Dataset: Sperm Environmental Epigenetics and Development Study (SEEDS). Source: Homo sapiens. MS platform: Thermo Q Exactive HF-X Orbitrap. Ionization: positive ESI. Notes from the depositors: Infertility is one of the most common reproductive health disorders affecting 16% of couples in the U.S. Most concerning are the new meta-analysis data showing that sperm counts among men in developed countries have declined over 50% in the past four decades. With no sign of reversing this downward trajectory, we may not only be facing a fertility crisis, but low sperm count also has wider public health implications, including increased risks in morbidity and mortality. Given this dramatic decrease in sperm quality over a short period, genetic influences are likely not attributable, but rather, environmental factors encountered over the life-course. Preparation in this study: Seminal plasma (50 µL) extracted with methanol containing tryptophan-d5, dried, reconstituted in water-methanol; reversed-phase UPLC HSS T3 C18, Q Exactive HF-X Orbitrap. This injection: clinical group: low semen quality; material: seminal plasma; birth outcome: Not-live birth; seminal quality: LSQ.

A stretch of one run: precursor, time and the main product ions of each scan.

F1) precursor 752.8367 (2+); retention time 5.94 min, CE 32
++++ (50-100%): 743.8562 / 744.3456 / 737.8591 / 110.0714. +++ (15-50%): 728.8557 / 729.3499 / 738.3318 / 722.8485 / 735.3413 / 734.8363.

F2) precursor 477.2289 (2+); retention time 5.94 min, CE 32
++++ (50-100%): 110.0714 / 84.0808 / 84.0444 / 70.0652. +++ (15-50%): 86.0966 / 432.2726 / 201.1239 / 130.0859 / 136.0754 / 459.2928.

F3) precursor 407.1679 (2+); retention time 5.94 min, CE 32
++++ (50-100%): 407.1619 / 340.6498. +++ (15-50%): 110.0711 / 398.6541 / 376.6453 / 341.1505 / 86.0967 / 84.0809 / 84.0440 / 239.1059.

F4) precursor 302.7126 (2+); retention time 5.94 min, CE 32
++++ (50-100%): 280.1773 / 302.7126 / 271.1716. +++ (15-50%): 257.1760 / 248.1692 / 110.0716 / 294.1759 / 262.6632 / 262.1710 / 271.6748.

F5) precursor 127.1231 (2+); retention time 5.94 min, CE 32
++++ (50-100%): 113.0190. +++ (15-50%): 82.0652 / 84.0808. ++ (4-15%): 99.0033 / 95.0085 / 109.0284 / 100.0759 / 57.0443 / 81.0324 / 99.0423.

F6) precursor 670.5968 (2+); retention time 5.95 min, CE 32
++++ (50-100%): 110.0713. +++ (15-50%): 130.0499 / 129.1021 / 147.0759 / 201.1243 / 101.0713 / 136.0756 / 670.5917 / 187.1433 / 173.1277.

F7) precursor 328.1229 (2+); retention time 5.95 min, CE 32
++++ (50-100%): 86.0965 / 306.1093 / 312.0641 / 84.0444. +++ (15-50%): 84.0808 / 297.1049 / 132.1024 / 328.1234 / 294.0531 / 306.6104.

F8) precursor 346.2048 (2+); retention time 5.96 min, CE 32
++++ (50-100%): 84.0809. +++ (15-50%): 328.6865 / 156.0771 / 337.1978 / 337.6944 / 86.0963 / 319.6835 / 199.1804 / 110.0713. ++ (4-15%): 545.3040.

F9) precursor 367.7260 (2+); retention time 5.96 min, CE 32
++++ (50-100%): 156.0770. +++ (15-50%): 87.0554 / 350.7010 / 579.3719 / 110.0716 / 84.0811 / 88.0392 / 279.1899 / 256.1854 / 336.2501.

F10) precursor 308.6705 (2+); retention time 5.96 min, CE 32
++++ (50-100%): 211.1052. +++ (15-50%): 84.0443 / 110.0716 / 299.6649 / 138.0530 / 130.0506 / 291.1594 / 84.0814 / 137.0460 / 70.0651.

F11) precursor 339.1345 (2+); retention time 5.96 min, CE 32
++++ (50-100%): 84.0445 / 278.1045 / 84.0807 / 301.1063. +++ (15-50%): 90.0548 / 559.3802 / 110.0704 / 301.6071 / 112.1125 / 135.0795.

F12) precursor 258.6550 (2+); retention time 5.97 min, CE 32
++++ (50-100%): 84.0446 / 86.0963 / 240.1292 / 129.1028 / 218.8685 / 84.0813. +++ (15-50%): 164.8985 / 243.9340 / 56.0499 / 202.9123.

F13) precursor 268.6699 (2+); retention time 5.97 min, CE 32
++++ (50-100%): 250.6597 / 259.6645. +++ (15-50%): 251.1607 / 260.1666. ++ (4-15%): 194.6153 / 201.6230 / 84.0808 / 215.6204 / 154.0727 / 146.5888.

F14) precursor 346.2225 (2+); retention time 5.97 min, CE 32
++++ (50-100%): 84.0809 / 346.2209. +++ (15-50%): 86.0964 / 199.1807 / 328.6896 / 337.1983 / 156.0772 / 110.0711 / 227.1759 / 337.6966.

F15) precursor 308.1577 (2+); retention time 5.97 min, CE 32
++++ (50-100%): 308.1601. +++ (15-50%): 211.1053. ++ (4-15%): 138.0526 / 110.0717 / 70.0653 / 290.1732 / 299.6768 / 84.0447 / 276.1546 / 137.0468.

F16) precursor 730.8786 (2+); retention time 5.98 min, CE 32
++++ (50-100%): 730.8812. ++ (4-15%): 129.1023 / 120.0805 / 604.8226 / 110.0714 / 678.3616. + (0-4%): 664.3660 / 892.4541 / 590.8268 / 240.1364.

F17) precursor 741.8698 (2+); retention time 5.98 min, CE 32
++++ (50-100%): 741.8721. +++ (15-50%): 110.0714. ++ (4-15%): 129.1021 / 698.3580 / 185.1659 / 732.8578 / 733.3685. + (0-4%): 120.0812 / 187.1444 / 240.1429.

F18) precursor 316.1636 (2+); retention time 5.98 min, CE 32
++++ (50-100%): 120.0815 / 84.0808. +++ (15-50%): 302.0587 / 156.0775 / 110.0717 / 112.1120 / 147.7382 / 84.0448.

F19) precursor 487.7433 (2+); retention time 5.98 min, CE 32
++++ (50-100%): 444.2860 / 120.0810 / 187.1079. +++ (15-50%): 72.0809 / 215.1025 / 760.3794 / 202.1339 / 604.8280 / 188.1182 / 106.0493.

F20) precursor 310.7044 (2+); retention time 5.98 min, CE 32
++++ (50-100%): 310.7045. +++ (15-50%): 84.0809 / 279.1890 / 257.1937 / 336.2534 / 265.1911 / 288.1953. ++ (4-15%): 110.0715 / 279.6901 / 278.6965.

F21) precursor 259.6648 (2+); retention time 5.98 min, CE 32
++++ (50-100%): 250.6590. +++ (15-50%): 259.6649 / 251.1617 / 84.0810. ++ (4-15%): 194.6151 / 201.6241 / 217.1224 / 215.6205 / 227.9383 / 241.6529.

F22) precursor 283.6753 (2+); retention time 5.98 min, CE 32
++++ (50-100%): 274.6703. +++ (15-50%): 265.6649 / 84.0810 / 275.1716. ++ (4-15%): 266.1677 / 283.6757 / 301.0579 / 401.2419 / 110.0719 / 420.2431.

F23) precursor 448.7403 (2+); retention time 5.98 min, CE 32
++++ (50-100%): 110.0714 / 448.7409. +++ (15-50%): 213.0983. ++ (4-15%): 86.0965 / 684.3834 / 201.1240 / 84.0446 / 72.0810 / 159.0921 / 269.1253.

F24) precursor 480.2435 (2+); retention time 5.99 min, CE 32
++++ (50-100%): 186.1240 / 72.0809. +++ (15-50%): 532.2745 / 746.3709 / 110.0717 / 214.1195 / 84.0806 / 129.1025 / 647.2900 / 84.0447.

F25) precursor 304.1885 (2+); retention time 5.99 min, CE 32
++++ (50-100%): 130.0500 / 84.0445. +++ (15-50%): 415.2953 / 433.3058. ++ (4-15%): 416.2968 / 147.0769 / 286.6708 / 350.2322 / 232.1510 / 84.0810.

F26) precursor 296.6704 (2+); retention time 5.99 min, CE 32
++++ (50-100%): 299.0617. +++ (15-50%): 281.0513 / 283.0311. ++ (4-15%): 296.6705 / 273.6684 / 130.0502 / 265.0190 / 191.6286. + (0-4%): 154.1228 / 84.0442.

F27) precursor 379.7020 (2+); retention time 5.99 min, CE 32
++++ (50-100%): 313.1837 / 110.0716 / 379.7033 / 370.2052. +++ (15-50%): 84.0810 / 370.7055 / 313.6819 / 84.0455 / 70.0657 / 72.0812.

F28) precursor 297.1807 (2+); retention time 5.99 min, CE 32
++++ (50-100%): 299.0618. +++ (15-50%): 281.0517 / 283.0305. ++ (4-15%): 300.0626 / 265.0191 / 130.0500. + (0-4%): 266.9922 / 273.6673 / 154.1222 / 84.0807.

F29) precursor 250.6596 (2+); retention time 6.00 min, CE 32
++++ (50-100%): 206.9805 / 236.9902 / 188.9705 / 218.9806. +++ (15-50%): 250.6628 / 204.0533 / 220.9960 / 232.0747 / 205.9846 / 241.6547.

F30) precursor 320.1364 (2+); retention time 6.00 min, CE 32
++++ (50-100%): 70.0654 / 110.0716. +++ (15-50%): 412.1966 / 297.1742 / 298.1220 / 84.0808 / 494.2530 / 255.1097 / 398.1872 / 61.0114.

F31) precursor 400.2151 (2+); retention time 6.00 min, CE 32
++++ (50-100%): 86.0965. +++ (15-50%): 110.0717. ++ (4-15%): 253.0937 / 69.0703 / 686.2460 / 159.0922 / 70.0656 / 84.0810 / 285.1352 / 482.1610.

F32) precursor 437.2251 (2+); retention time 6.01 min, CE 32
++++ (50-100%): 393.2166 / 415.2301. +++ (15-50%): 336.6744 / 393.7173 / 415.7318 / 185.0923. ++ (4-15%): 287.1773 / 437.2216 / 84.0444 / 222.6556.

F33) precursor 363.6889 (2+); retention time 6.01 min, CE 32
++++ (50-100%): 335.1781 / 312.1755 / 363.6892. +++ (15-50%): 335.6797 / 165.0553 / 123.0442 / 303.1701 / 312.6766 / 340.6855 / 354.6833.

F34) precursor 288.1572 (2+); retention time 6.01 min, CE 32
++++ (50-100%): 270.1468. +++ (15-50%): 279.1489 / 60.0447 / 270.6483 / 257.1939 / 106.0498 / 84.0806. ++ (4-15%): 110.0709 / 214.1001 / 434.2410.

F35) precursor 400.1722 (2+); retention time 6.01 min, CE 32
++++ (50-100%): 86.0965. +++ (15-50%): 110.0715 / 253.0908. ++ (4-15%): 70.0652 / 159.0923 / 285.1375 / 69.0702 / 686.2451 / 482.1662 / 72.0810.

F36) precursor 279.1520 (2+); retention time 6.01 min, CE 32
++++ (50-100%): 270.1468. +++ (15-50%): 60.0447 / 106.0500 / 270.6480 / 279.1523 / 434.2432 / 214.1007 / 261.1419. ++ (4-15%): 149.0233 / 110.0716.

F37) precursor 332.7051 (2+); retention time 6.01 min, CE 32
++++ (50-100%): 332.7040 / 323.6992 / 314.6935. +++ (15-50%): 305.6904 / 315.1969 / 324.2018 / 110.0714 / 70.0651 / 84.0805. ++ (4-15%): 319.0956.

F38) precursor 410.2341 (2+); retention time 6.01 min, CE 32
++++ (50-100%): 410.2375. +++ (15-50%): 84.0810 / 129.1019 / 110.0711. ++ (4-15%): 460.2798 / 442.2708 / 130.0864 / 147.1132 / 84.0438 / 401.2284.

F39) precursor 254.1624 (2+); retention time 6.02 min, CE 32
++++ (50-100%): 245.1569 / 236.1519. +++ (15-50%): 254.1615 / 114.1025 / 245.6589 / 214.1560 / 403.3013 / 244.6509. ++ (4-15%): 222.1565 / 236.6548.

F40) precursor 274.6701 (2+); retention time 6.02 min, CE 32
++++ (50-100%): 257.1515 / 266.1583 / 84.0809 / 274.6706. +++ (15-50%): 265.6656 / 351.2271 / 135.0800 / 222.1496 / 234.1485 / 333.2165.

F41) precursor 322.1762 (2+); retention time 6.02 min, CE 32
++++ (50-100%): 110.0717 / 156.0770 / 275.1254. +++ (15-50%): 304.1663 / 315.1957 / 313.1726 / 218.8681 / 208.8837 / 84.0805 / 297.1834.

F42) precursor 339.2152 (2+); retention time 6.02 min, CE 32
++++ (50-100%): 339.2186 / 84.0804 / 279.1898 / 110.0710. +++ (15-50%): 265.1930 / 130.0493 / 257.1930 / 112.1119 / 156.0760 / 330.2063.

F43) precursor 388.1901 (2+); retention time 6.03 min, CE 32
++++ (50-100%): 120.0808. +++ (15-50%): 156.0767 / 110.0712 / 484.2519 / 145.0605. ++ (4-15%): 316.1645 / 267.1092 / 86.0965 / 117.0659 / 207.1136.

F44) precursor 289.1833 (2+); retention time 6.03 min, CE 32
++++ (50-100%): 84.0808 / 270.6484. +++ (15-50%): 280.1750 / 140.0953 / 279.6560. ++ (4-15%): 280.6779 / 334.2382 / 430.2686 / 271.1579 / 146.0971.

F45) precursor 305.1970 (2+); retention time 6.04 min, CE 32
++++ (50-100%): 296.1912. +++ (15-50%): 296.6906 / 84.0447 / 241.6724 / 218.8692 / 84.0809 / 273.6813 / 255.6700 / 278.6731 / 220.8843.

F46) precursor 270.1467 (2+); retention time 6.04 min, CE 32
++++ (50-100%): 260.6695 / 270.1445 / 251.6668. +++ (15-50%): 84.0811 / 216.6297 / 120.0811 / 110.0720 / 75.2140 / 405.0809 / 63.4498.

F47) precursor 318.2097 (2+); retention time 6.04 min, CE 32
++++ (50-100%): 318.2110. +++ (15-50%): 110.0713 / 295.6960 / 84.0808 / 286.6943. ++ (4-15%): 295.2014 / 156.0770 / 296.1992 / 308.6856 / 309.6942.

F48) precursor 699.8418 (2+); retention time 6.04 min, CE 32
++++ (50-100%): 110.0714 / 699.8508. +++ (15-50%): 129.1023 / 201.1230 / 187.1449 / 136.0758. ++ (4-15%): 130.0502 / 147.0761 / 101.0707 / 120.0811.

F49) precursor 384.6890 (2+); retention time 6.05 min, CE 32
++++ (50-100%): 110.0715. +++ (15-50%): 86.0964 / 84.0809 / 209.1399. ++ (4-15%): 352.1629 / 136.0766 / 84.0450 / 87.0555 / 69.0701 / 70.0654.

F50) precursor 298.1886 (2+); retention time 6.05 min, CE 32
++++ (50-100%): 288.6732 / 300.0621 / 279.6681. +++ (15-50%): 289.1768 / 280.1715 / 282.0515. ++ (4-15%): 289.6783 / 84.0807 / 284.0316 / 301.0604.

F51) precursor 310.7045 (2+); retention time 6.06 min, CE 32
++++ (50-100%): 278.6826 / 84.0809. +++ (15-50%): 256.6872 / 310.7010 / 264.6846 / 287.6880 / 335.2409 / 279.1832 / 110.0712 / 334.2391.

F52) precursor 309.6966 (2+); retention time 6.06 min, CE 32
++++ (50-100%): 309.6965 / 278.1805. +++ (15-50%): 84.0808 / 256.1854 / 264.1827 / 334.2377 / 278.6825. ++ (4-15%): 287.1873 / 110.0716 / 130.0865.

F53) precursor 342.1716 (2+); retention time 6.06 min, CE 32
++++ (50-100%): 201.1236 / 156.0771. +++ (15-50%): 86.0965 / 110.0715. ++ (4-15%): 455.2282 / 269.1610 / 454.2410 / 88.0394 / 183.1129 / 141.1025.

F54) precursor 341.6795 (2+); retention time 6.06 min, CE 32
++++ (50-100%): 201.1234 / 156.0770. +++ (15-50%): 86.0965 / 110.0714. ++ (4-15%): 454.2405 / 88.0393 / 269.1608 / 183.1130 / 141.1024 / 455.2287.

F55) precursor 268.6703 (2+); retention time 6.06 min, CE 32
++++ (50-100%): 259.6647. +++ (15-50%): 250.6596 / 260.1667 / 84.0810 / 156.0768. ++ (4-15%): 251.1603 / 268.6688 / 371.2343 / 372.2236 / 501.3022.

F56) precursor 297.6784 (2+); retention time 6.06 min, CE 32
++++ (50-100%): 288.6732 / 279.6678 / 300.0624. +++ (15-50%): 281.0513 / 283.0309 / 289.1759 / 280.1710. ++ (4-15%): 297.6797 / 282.0517 / 265.0211.

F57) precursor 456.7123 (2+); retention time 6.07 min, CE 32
++++ (50-100%): 156.0771 / 70.0653 / 110.0715 / 157.0805. +++ (15-50%): 229.1553 / 86.0964 / 120.0812 / 126.0551. ++ (4-15%): 640.2855 / 84.0446.

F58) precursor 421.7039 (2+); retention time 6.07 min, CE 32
++++ (50-100%): 110.0714 / 156.0768 / 399.7070. +++ (15-50%): 86.0968 / 343.1662 / 84.0444 / 70.0656 / 400.2073 / 136.0762 / 129.1035.

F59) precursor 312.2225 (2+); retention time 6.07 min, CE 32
++++ (50-100%): 299.0624 / 303.1737. +++ (15-50%): 84.0809 / 112.1123 / 258.1591 / 294.1698 / 129.1382 / 110.0714 / 303.6763 / 156.0771.

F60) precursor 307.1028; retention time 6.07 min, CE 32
++++ (50-100%): 307.1024. +++ (15-50%): 216.0480. ++ (4-15%): 158.0182. + (0-4%): 149.0681 / 302.7836 / 160.0339 / 84.0802 / 110.0707 / 116.9919 / 170.8887.

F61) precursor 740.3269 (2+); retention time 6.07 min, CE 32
++++ (50-100%): 110.0716 / 126.0552 / 201.1238 / 186.0765 / 138.0549 / 144.0657 / 204.0868. +++ (15-50%): 132.1021 / 802.4127 / 802.0749.

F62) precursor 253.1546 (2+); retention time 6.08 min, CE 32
++++ (50-100%): 120.0810. +++ (15-50%): 207.1216. ++ (4-15%): 147.0997 / 193.1049 / 110.0712 / 206.1165 / 242.7692. + (0-4%): 120.0608 / 146.0956 / 156.0793.

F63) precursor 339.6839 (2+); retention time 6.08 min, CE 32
++++ (50-100%): 156.0770. +++ (15-50%): 110.0715. ++ (4-15%): 86.0965 / 157.1338 / 269.1609. + (0-4%): 156.0992 / 322.1857 / 305.1609.

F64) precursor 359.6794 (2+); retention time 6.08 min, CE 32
++++ (50-100%): 207.1130. +++ (15-50%): 120.0810 / 156.0772 / 110.0715 / 484.2524. ++ (4-15%): 162.0915 / 267.1093 / 235.1078 / 249.0982 / 60.0447.

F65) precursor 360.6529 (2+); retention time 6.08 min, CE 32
++++ (50-100%): 360.6530 / 110.0715 / 207.1132 / 303.1397 / 156.0770. +++ (15-50%): 120.0810 / 208.1162 / 246.5975 / 303.6407. ++ (4-15%): 280.1376.

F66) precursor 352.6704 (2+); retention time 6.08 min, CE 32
++++ (50-100%): 352.6706 / 156.0770 / 110.0715. +++ (15-50%): 201.1240 / 414.1994 / 343.1604. ++ (4-15%): 229.1189 / 682.3541 / 86.0965 / 87.0553.

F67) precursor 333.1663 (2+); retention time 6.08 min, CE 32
++++ (50-100%): 156.0771 / 110.0715 / 201.1237. +++ (15-50%): 86.0966 / 183.1132 / 437.2144 / 88.0394 / 155.1182. ++ (4-15%): 289.1588 / 141.1023.

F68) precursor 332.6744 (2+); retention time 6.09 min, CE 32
++++ (50-100%): 156.0770 / 110.0715. +++ (15-50%): 201.1236 / 86.0965 / 183.1131 / 437.2152 / 88.0394 / 155.1182. ++ (4-15%): 289.1579 / 141.1022.

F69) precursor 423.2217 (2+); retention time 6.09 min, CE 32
++++ (50-100%): 187.1080. +++ (15-50%): 72.0809 / 631.3411 / 215.1024 / 110.0715 / 403.2302 / 532.2765 / 201.1237. ++ (4-15%): 142.0854 / 229.1186.

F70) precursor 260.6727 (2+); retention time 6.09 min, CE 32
++++ (50-100%): 85.0285 / 251.6631. +++ (15-50%): 216.6297 / 84.0808 / 260.6704 / 201.1115 / 228.6652 / 202.6317 / 171.1038 / 129.1034.

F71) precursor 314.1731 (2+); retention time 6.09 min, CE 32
++++ (50-100%): 314.1729 / 291.1703 / 300.0619. +++ (15-50%): 268.1650 / 165.0550 / 291.6726 / 123.0442 / 110.0718 / 147.0445 / 308.2236.

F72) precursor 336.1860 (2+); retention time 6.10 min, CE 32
++++ (50-100%): 336.1862 / 313.1833. +++ (15-50%): 304.1781 / 313.6849 / 123.0443 / 290.1804 / 281.1755 / 165.0549. ++ (4-15%): 327.1805 / 110.0716.

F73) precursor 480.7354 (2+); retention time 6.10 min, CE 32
++++ (50-100%): 187.1079. +++ (15-50%): 72.0809 / 215.1028 / 532.2729 / 746.3682 / 647.3004. ++ (4-15%): 142.0863 / 127.0868 / 169.0974 / 239.1507.

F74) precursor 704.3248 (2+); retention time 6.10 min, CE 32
++++ (50-100%): 704.3300. +++ (15-50%): 110.0714 / 209.1397 / 567.2742. ++ (4-15%): 237.1345 / 164.1183 / 1171.5239 / 339.1630 / 462.2465 / 452.2468.

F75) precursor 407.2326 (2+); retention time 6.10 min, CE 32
++++ (50-100%): 70.0653 / 203.1028 / 110.0718. +++ (15-50%): 132.0769 / 571.3574 / 87.0550 / 86.0963 / 472.2799 / 243.1084 / 389.7122.

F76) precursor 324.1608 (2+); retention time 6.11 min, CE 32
++++ (50-100%): 156.0769 / 110.0714. +++ (15-50%): 324.1599 / 211.1073 / 183.1129 / 437.2123 / 86.0965. ++ (4-15%): 155.1177 / 193.0974 / 166.0883.

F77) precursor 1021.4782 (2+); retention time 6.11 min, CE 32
++++ (50-100%): 1021.4779. +++ (15-50%): 209.1397. ++ (4-15%): 237.1346 / 164.1182 / 352.1612 / 334.1510 / 1012.9698 / 1096.5552 / 694.3162 / 1348.6365.

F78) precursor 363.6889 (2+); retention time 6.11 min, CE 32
++++ (50-100%): 312.1758 / 363.6906. +++ (15-50%): 110.0718 / 312.6792 / 123.0444 / 107.0490. ++ (4-15%): 165.0554 / 354.6845 / 350.2345 / 147.0447.

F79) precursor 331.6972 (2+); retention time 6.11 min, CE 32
++++ (50-100%): 322.6918 / 313.6861. +++ (15-50%): 331.6974 / 323.1933 / 312.1778 / 175.1187 / 314.1891 / 136.0757 / 156.0771 / 110.0714.

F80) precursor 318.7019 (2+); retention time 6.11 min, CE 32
++++ (50-100%): 110.0717. +++ (15-50%): 156.0768 / 130.0662 / 85.0285 / 295.1825 / 84.0806 / 309.6902 / 176.0707 / 295.6877 / 286.6766.

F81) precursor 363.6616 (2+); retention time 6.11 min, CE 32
++++ (50-100%): 312.1761 / 110.0711. +++ (15-50%): 312.6759 / 123.0440 / 165.0551 / 335.0690 / 156.0767 / 353.6556. ++ (4-15%): 147.0446 / 119.0493.

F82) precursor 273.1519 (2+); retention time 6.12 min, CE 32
++++ (50-100%): 255.1418 / 264.1470. +++ (15-50%): 273.1522 / 110.0715 / 255.6431 / 241.1446 / 264.6482 / 232.1387 / 258.9004 / 156.0777.

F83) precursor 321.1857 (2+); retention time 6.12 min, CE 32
++++ (50-100%): 303.1762 / 312.1799. +++ (15-50%): 294.1714 / 84.0805 / 303.6787 / 285.1653 / 276.1594 / 237.1579 / 264.1555 / 228.1503.

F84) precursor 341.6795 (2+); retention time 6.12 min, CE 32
++++ (50-100%): 201.1238 / 156.0771. +++ (15-50%): 86.0968 / 110.0715 / 454.2352. ++ (4-15%): 183.1137 / 229.1190 / 88.0405 / 141.1035 / 186.0884.

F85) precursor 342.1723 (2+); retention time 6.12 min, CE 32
++++ (50-100%): 201.1235 / 156.0770. +++ (15-50%): 86.0965 / 110.0714 / 454.2407. ++ (4-15%): 88.0396 / 269.1620 / 202.1258 / 183.1131 / 158.0915.

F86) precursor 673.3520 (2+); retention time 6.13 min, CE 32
++++ (50-100%): 651.3571. +++ (15-50%): 651.8586 / 129.1024 / 673.3524. ++ (4-15%): 131.0818 / 242.1134 / 186.1237 / 234.1080 / 147.0766 / 130.0501.

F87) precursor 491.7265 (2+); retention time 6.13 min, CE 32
++++ (50-100%): 491.7268. +++ (15-50%): 110.0717. ++ (4-15%): 447.3036 / 187.1076 / 120.0813 / 84.0444 / 532.2722 / 70.0654 / 427.2041 / 72.0807.

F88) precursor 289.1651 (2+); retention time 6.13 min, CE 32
++++ (50-100%): 114.1028 / 135.0806 / 271.1541 / 280.1594 / 289.1672 / 335.2420. +++ (15-50%): 276.1974 / 245.1571 / 249.1599 / 137.0958.

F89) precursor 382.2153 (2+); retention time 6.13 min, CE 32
++++ (50-100%): 382.2204. ++ (4-15%): 110.0714 / 364.2092 / 84.0443 / 102.0552 / 131.0862 / 84.0808 / 373.2125 / 129.1024. + (0-4%): 130.0499.

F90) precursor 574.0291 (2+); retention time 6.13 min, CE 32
++++ (50-100%): 110.0715. +++ (15-50%): 574.0279 / 136.0756 / 84.0445 / 460.2808 / 569.5201 / 569.7712 / 182.0815 / 120.0811 / 129.1024.

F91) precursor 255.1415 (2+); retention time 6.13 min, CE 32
++++ (50-100%): 255.1409. +++ (15-50%): 110.0714 / 199.0982 / 232.1403 / 241.0357. ++ (4-15%): 225.0436 / 206.1076 / 159.5847 / 223.0640 / 76.0395.

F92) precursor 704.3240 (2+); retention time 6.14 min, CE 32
++++ (50-100%): 704.3298 / 110.0715. +++ (15-50%): 129.1025 / 699.3378 / 699.0796. ++ (4-15%): 120.0810 / 699.5881 / 147.0768 / 136.0753 / 698.3209.

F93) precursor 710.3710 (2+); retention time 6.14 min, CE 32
++++ (50-100%): 110.0715 / 129.1023. +++ (15-50%): 147.0764 / 704.3267 / 216.0971 / 105.0663 / 130.0498 / 136.0750 / 101.0711 / 210.1139.

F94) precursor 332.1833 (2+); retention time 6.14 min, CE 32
++++ (50-100%): 137.0963 / 322.6920 / 465.2705 / 313.6863. +++ (15-50%): 156.0774 / 323.1932 / 175.1183 / 110.0716 / 87.0554 / 81.0338.

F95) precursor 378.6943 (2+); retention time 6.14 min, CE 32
++++ (50-100%): 312.1734. +++ (15-50%): 335.2441 / 110.0716 / 378.6949 / 114.1028 / 369.6873 / 276.1945 / 86.0961 / 84.0808 / 312.6775.

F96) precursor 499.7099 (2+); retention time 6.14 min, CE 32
++++ (50-100%): 70.0653 / 110.0715 / 84.0445 / 480.2954. +++ (15-50%): 129.1024 / 367.2098 / 84.0808 / 101.0712 / 86.0966 / 136.0757.

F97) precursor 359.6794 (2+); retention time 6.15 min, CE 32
++++ (50-100%): 207.1128 / 84.0807 / 120.0809 / 156.0761 / 110.0719 / 86.0966. +++ (15-50%): 651.8591 / 110.0968 / 129.1027 / 118.0856.

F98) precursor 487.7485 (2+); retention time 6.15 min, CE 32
++++ (50-100%): 86.0965. +++ (15-50%): 643.2797 / 120.0809 / 756.3631 / 444.2856 / 110.0714 / 84.0444 / 129.1024 / 106.0500. ++ (4-15%): 70.0652.

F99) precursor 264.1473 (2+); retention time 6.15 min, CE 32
++++ (50-100%): 116.0707 / 121.0844 / 117.0741 / 120.0809. +++ (15-50%): 255.1414. ++ (4-15%): 70.0653 / 232.1393 / 255.6450 / 241.1453 / 110.0712.

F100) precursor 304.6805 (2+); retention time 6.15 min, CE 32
++++ (50-100%): 130.0500. +++ (15-50%): 84.0444 / 415.2964 / 99.0804 / 148.0604. ++ (4-15%): 81.0699 / 417.3122 / 100.0838 / 272.6723 / 433.3039.
